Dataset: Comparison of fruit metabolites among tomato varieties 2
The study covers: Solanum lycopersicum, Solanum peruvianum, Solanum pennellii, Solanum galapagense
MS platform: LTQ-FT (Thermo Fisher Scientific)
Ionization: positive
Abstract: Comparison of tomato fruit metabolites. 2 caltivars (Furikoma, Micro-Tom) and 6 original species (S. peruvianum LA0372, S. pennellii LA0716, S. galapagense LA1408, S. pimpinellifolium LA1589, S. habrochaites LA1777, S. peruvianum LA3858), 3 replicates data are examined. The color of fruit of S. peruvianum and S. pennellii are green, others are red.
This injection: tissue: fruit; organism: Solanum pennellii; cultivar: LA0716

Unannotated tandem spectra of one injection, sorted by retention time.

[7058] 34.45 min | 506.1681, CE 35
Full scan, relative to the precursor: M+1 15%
253.069 | 100
254.093 | 87
487.268 | 10
488.344 | 6

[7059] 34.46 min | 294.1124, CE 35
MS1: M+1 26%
93.030 | 4
138.075 | 8
150.039 | 5
231.017 | 4
237.228 | 12
238.234 | 12
249.113 | 100
251.841 | 4
266.029 | 24
275.326 | 12
276.268 | 15
277.284 | 12
280.831 | 7

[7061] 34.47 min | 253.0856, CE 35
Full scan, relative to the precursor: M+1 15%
129.127 | 4
151.070 | 100
185.036 | 4
225.194 | 9
238.088 | 12

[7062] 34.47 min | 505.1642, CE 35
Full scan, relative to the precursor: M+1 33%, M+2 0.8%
149.077 | 7
162.921 | 37
167.155 | 11
184.016 | 15
193.159 | 21
219.162 | 5
231.099 | 4
241.065 | 13
253.077 | 55
289.237 | 32
313.082 | 25
316.806 | 22
322.765 | 37
325.308 | 100
351.256 | 32
363.308 | 15
376.927 | 16
385.099 | 14
392.146 | 20
409.438 | 5
446.526 | 55
460.088 | 34
461.734 | 16
469.244 | 6
475.343 | 13
482.129 | 20
487.247 | 91
488.159 | 8

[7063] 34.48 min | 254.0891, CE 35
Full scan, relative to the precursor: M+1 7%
119.099 | 3
129.155 | 5
147.130 | 6
151.012 | 100
152.164 | 69
180.027 | 9
197.085 | 3
226.198 | 26
239.099 | 36
240.227 | 6

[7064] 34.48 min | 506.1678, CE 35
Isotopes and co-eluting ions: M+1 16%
253.123 | 83
254.157 | 100
487.287 | 4
488.275 | 3

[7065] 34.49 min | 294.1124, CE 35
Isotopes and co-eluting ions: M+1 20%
108.996 | 4
172.789 | 3
224.144 | 4
231.088 | 9
234.856 | 5
240.111 | 10
249.297 | 100
262.024 | 4
265.913 | 4
273.225 | 6
276.302 | 26
277.142 | 7
285.349 | 7

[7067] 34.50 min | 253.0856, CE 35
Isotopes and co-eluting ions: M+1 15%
129.089 | 7
151.062 | 100
152.193 | 9
167.092 | 4
179.050 | 4
185.073 | 3
225.147 | 9
226.112 | 3
238.231 | 20
239.182 | 6

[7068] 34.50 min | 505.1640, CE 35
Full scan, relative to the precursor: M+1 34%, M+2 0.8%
179.060 | 7
184.093 | 12
199.145 | 11
232.251 | 3
249.208 | 3
253.247 | 100
271.254 | 17
277.025 | 6
291.798 | 4
307.157 | 11
309.193 | 22
317.146 | 5
322.050 | 19
325.226 | 13
354.874 | 53
363.413 | 12
378.988 | 6
395.409 | 10
407.328 | 5
431.808 | 27
440.478 | 4
445.370 | 5
459.226 | 25
475.115 | 4
486.536 | 16
487.348 | 78

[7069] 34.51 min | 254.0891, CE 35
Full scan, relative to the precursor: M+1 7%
105.038 | 6
129.068 | 12
151.014 | 92
152.073 | 100
153.124 | 7
165.948 | 17
168.111 | 5
180.230 | 3
196.108 | 7
226.086 | 19
239.142 | 16
240.128 | 21

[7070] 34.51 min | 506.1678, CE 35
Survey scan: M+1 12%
253.156 | 100
254.219 | 78
443.016 | 3
446.547 | 4
486.585 | 4
487.552 | 4

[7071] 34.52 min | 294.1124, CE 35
200.132 | 3
249.192 | 100
266.228 | 6
273.131 | 30
275.179 | 6
281.823 | 10
290.818 | 3

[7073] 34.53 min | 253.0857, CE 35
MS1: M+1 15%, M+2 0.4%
129.152 | 11
151.126 | 100
152.057 | 7
225.264 | 10
238.225 | 15
239.156 | 16

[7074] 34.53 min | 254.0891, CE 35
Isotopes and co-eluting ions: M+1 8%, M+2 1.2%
103.037 | 5
122.901 | 4
129.107 | 8
130.112 | 22
151.124 | 90
152.039 | 100
153.029 | 12
166.892 | 4
169.902 | 7
183.034 | 8
184.179 | 4
190.067 | 3
198.211 | 22
226.184 | 14
238.281 | 7
239.148 | 18
240.235 | 7

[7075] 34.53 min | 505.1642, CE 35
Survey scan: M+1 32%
163.094 | 4
184.064 | 32
184.821 | 6
195.117 | 4
212.236 | 5
230.223 | 5
253.219 | 100
336.270 | 5
356.269 | 5
360.435 | 3
376.262 | 5
437.142 | 8
458.781 | 12
460.558 | 4
461.542 | 4
487.374 | 71
491.220 | 6

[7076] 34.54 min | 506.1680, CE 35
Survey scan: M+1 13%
173.969 | 5
185.159 | 4
249.224 | 7
253.176 | 60
254.215 | 100
342.820 | 4
354.789 | 5
404.494 | 4
416.131 | 8
418.159 | 5
420.821 | 11
431.202 | 3
442.186 | 4
442.977 | 8
454.859 | 8
459.860 | 4
471.187 | 7
487.306 | 4
488.432 | 19
489.213 | 12

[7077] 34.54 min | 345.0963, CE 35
330.118 | 100
331.141 | 8

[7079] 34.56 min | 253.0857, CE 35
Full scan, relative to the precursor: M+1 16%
129.141 | 13
151.136 | 100
152.029 | 5
197.246 | 7
225.159 | 9
238.234 | 12

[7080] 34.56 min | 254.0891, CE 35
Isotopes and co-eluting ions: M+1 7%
129.147 | 8
130.132 | 8
151.161 | 100
152.149 | 78
153.058 | 13
168.167 | 8
172.180 | 4
180.126 | 8
186.185 | 5
226.132 | 14
239.068 | 21
240.038 | 9

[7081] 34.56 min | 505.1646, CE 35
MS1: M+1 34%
253.109 | 100
380.269 | 4
424.112 | 12
444.457 | 4
459.096 | 6
486.223 | 4
487.324 | 5

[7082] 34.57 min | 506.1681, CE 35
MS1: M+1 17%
184.107 | 4
187.917 | 12
227.109 | 5
228.186 | 9
236.943 | 6
253.011 | 100
254.295 | 47
257.275 | 4
269.066 | 9
272.176 | 7
285.200 | 10
290.362 | 5
296.203 | 11
325.947 | 23
340.831 | 10
363.953 | 25
372.239 | 24
375.833 | 24
386.133 | 5
404.175 | 4
416.193 | 85
417.144 | 8
418.363 | 30
423.841 | 13
425.371 | 18
431.923 | 33
437.852 | 5
443.023 | 43
448.913 | 9
452.924 | 20
459.993 | 15
462.368 | 15
470.268 | 6
478.563 | 9
482.281 | 32
488.425 | 40

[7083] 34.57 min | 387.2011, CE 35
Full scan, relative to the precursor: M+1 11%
127.049 | 31
197.056 | 35
211.016 | 9
266.979 | 9
281.029 | 5
285.108 | 45
296.368 | 28
299.098 | 100
317.099 | 5
369.211 | 7

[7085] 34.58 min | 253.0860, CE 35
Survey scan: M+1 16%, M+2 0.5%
151.147 | 100
169.063 | 6
171.146 | 11
225.041 | 7
238.151 | 23
238.965 | 6

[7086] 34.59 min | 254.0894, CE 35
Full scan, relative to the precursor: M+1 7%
151.025 | 100
152.153 | 57
183.085 | 5
198.137 | 13
212.250 | 3
226.161 | 22
238.019 | 4
239.279 | 34

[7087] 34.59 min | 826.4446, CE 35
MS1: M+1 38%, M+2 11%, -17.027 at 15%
273.235 | 11
289.143 | 11
439.058 | 11
474.439 | 8
509.438 | 38
517.454 | 8
583.104 | 10
589.432 | 8
607.398 | 7
614.600 | 12
674.328 | 16
677.212 | 18
680.346 | 19
686.928 | 18
688.245 | 34
689.893 | 11
695.887 | 69
696.508 | 42
729.052 | 19
740.369 | 7
743.781 | 61
744.394 | 61
749.760 | 17
752.319 | 100
752.974 | 91
755.802 | 13
759.991 | 12
763.734 | 29
770.667 | 11
786.090 | 82
794.101 | 24
795.186 | 32
803.019 | 10
808.300 | 76
809.265 | 42
817.536 | 16

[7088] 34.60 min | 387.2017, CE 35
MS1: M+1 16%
127.149 | 24
197.035 | 23
211.041 | 8
266.976 | 4
281.148 | 5
285.102 | 45
299.110 | 100

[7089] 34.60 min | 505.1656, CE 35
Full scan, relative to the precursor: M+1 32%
174.962 | 9
188.833 | 12
259.217 | 19
291.317 | 52
307.822 | 14
309.266 | 22
313.291 | 11
346.307 | 33
356.687 | 74
367.214 | 13
396.250 | 50
423.290 | 41
424.190 | 21
432.852 | 13
445.375 | 16
448.355 | 17
451.310 | 100
458.813 | 66
462.120 | 11
485.190 | 24
486.309 | 47
492.782 | 67

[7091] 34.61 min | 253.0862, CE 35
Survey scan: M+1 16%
105.006 | 4
151.128 | 100
238.211 | 13
239.199 | 12

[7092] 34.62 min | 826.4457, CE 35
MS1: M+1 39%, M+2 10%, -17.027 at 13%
250.112 | 16
293.997 | 4
300.217 | 7
419.226 | 4
523.683 | 8
557.319 | 10
566.337 | 16
571.518 | 11
575.308 | 5
583.693 | 5
587.139 | 4
612.767 | 5
620.628 | 4
627.567 | 3
632.222 | 5
632.903 | 4
662.727 | 4
678.329 | 10
681.174 | 9
687.451 | 13
688.309 | 28
696.041 | 100
710.271 | 15
728.460 | 15
736.840 | 7
737.912 | 7
752.437 | 56
759.994 | 4
762.318 | 4
784.884 | 13
794.822 | 14
804.579 | 11
808.440 | 79
809.432 | 17

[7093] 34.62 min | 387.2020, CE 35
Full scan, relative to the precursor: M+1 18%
127.132 | 17
197.024 | 18
211.107 | 6
267.005 | 3
285.138 | 30
299.106 | 100

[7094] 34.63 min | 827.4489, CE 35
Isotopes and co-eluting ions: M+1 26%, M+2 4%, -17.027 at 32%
264.224 | 18
365.311 | 10
447.244 | 9
472.185 | 10
473.146 | 13
479.365 | 10
503.086 | 11
567.400 | 17
615.483 | 26
643.303 | 25
671.319 | 14
673.945 | 20
679.887 | 15
681.845 | 24
682.896 | 48
688.068 | 11
696.422 | 53
711.042 | 13
735.433 | 10
736.731 | 28
738.051 | 14
739.550 | 13
745.001 | 26
752.220 | 67
752.888 | 100
760.400 | 23
781.733 | 9
783.063 | 18
785.882 | 40
786.941 | 15
794.170 | 16
794.948 | 12
808.300 | 34
809.297 | 70
810.202 | 10
817.654 | 13

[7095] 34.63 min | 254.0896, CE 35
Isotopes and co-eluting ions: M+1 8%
129.041 | 11
130.150 | 11
130.965 | 3
151.052 | 78
152.197 | 100
168.029 | 4
170.084 | 4
180.163 | 8
183.078 | 3
186.230 | 7
208.205 | 4
212.168 | 5
225.030 | 3
239.013 | 10

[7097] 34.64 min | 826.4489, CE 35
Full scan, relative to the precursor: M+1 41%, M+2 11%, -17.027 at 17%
368.452 | 7
396.178 | 8
493.669 | 23
518.199 | 17
525.244 | 35
550.600 | 17
552.281 | 21
570.554 | 19
611.779 | 4
613.468 | 26
627.112 | 8
673.792 | 7
677.223 | 9
680.338 | 12
682.977 | 8
685.331 | 10
686.608 | 42
687.483 | 53
696.143 | 100
701.673 | 4
710.743 | 18
711.369 | 21
726.348 | 26
743.333 | 35
744.244 | 22
745.102 | 11
749.387 | 10
752.405 | 31
753.098 | 40
757.449 | 12
762.137 | 14
786.625 | 24
794.458 | 41
795.115 | 24
808.712 | 100
809.926 | 35

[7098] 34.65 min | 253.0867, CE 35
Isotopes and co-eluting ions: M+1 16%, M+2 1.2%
103.098 | 3
129.148 | 12
151.050 | 100
152.184 | 5
167.206 | 5
225.116 | 3
235.074 | 3
238.152 | 18
239.169 | 8

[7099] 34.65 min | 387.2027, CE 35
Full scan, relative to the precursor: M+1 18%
127.083 | 26
197.007 | 22
211.113 | 7
266.910 | 4
281.119 | 3
285.101 | 39
299.033 | 100

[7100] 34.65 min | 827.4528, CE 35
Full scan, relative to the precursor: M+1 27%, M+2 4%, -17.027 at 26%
365.372 | 9
425.355 | 8
435.963 | 8
488.389 | 8
596.215 | 8
611.387 | 7
634.294 | 9
664.329 | 13
681.632 | 10
682.315 | 14
686.263 | 8
687.675 | 39
689.533 | 11
693.242 | 10
695.774 | 40
696.460 | 35
697.076 | 17
697.740 | 10
707.246 | 9
721.314 | 10
728.495 | 13
736.614 | 32
738.874 | 22
752.783 | 100
754.666 | 10
783.220 | 20
785.430 | 7
791.428 | 20
794.790 | 59
800.865 | 12
804.207 | 10
808.439 | 17
809.238 | 59
810.255 | 12
817.762 | 23
818.528 | 8

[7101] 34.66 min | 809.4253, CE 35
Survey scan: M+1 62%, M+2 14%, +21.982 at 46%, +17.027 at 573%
347.215 | 10
361.272 | 8
363.007 | 20
476.386 | 76
501.489 | 33
530.947 | 5
549.455 | 35
567.148 | 17
607.081 | 10
663.209 | 16
665.642 | 16
666.573 | 8
672.378 | 18
681.440 | 100
697.513 | 16
719.102 | 9
763.148 | 7
765.494 | 18
773.476 | 14
777.891 | 31
780.605 | 25
781.547 | 85
791.366 | 75
792.711 | 17

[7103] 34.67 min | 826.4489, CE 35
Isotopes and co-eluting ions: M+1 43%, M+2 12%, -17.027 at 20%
338.385 | 9
378.045 | 7
382.259 | 4
386.365 | 23
396.107 | 14
502.568 | 16
516.247 | 49
634.617 | 13
644.611 | 9
681.460 | 5
682.606 | 35
687.882 | 27
695.606 | 24
696.545 | 24
698.264 | 10
703.250 | 5
743.721 | 48
752.470 | 100
782.835 | 12
786.059 | 24
803.993 | 31
808.432 | 16
809.390 | 14

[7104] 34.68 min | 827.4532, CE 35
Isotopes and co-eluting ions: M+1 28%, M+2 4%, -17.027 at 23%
424.284 | 12
440.294 | 28
465.450 | 11
490.079 | 10
506.855 | 43
538.916 | 10
615.534 | 23
619.700 | 22
651.331 | 14
657.391 | 11
667.341 | 9
682.844 | 71
688.618 | 55
696.361 | 57
699.811 | 33
722.487 | 15
723.885 | 15
729.343 | 28
738.894 | 100
744.491 | 9
752.180 | 43
752.973 | 37
754.278 | 17
756.523 | 12
760.305 | 24
785.814 | 47
791.520 | 16
794.517 | 14
795.441 | 39
799.794 | 16
808.026 | 11
809.384 | 79
810.459 | 14
812.133 | 17
813.418 | 53
817.407 | 22

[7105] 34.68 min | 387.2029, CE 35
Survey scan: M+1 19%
127.118 | 28
131.135 | 3
197.030 | 26
211.058 | 13
285.092 | 48
299.113 | 100
317.197 | 4
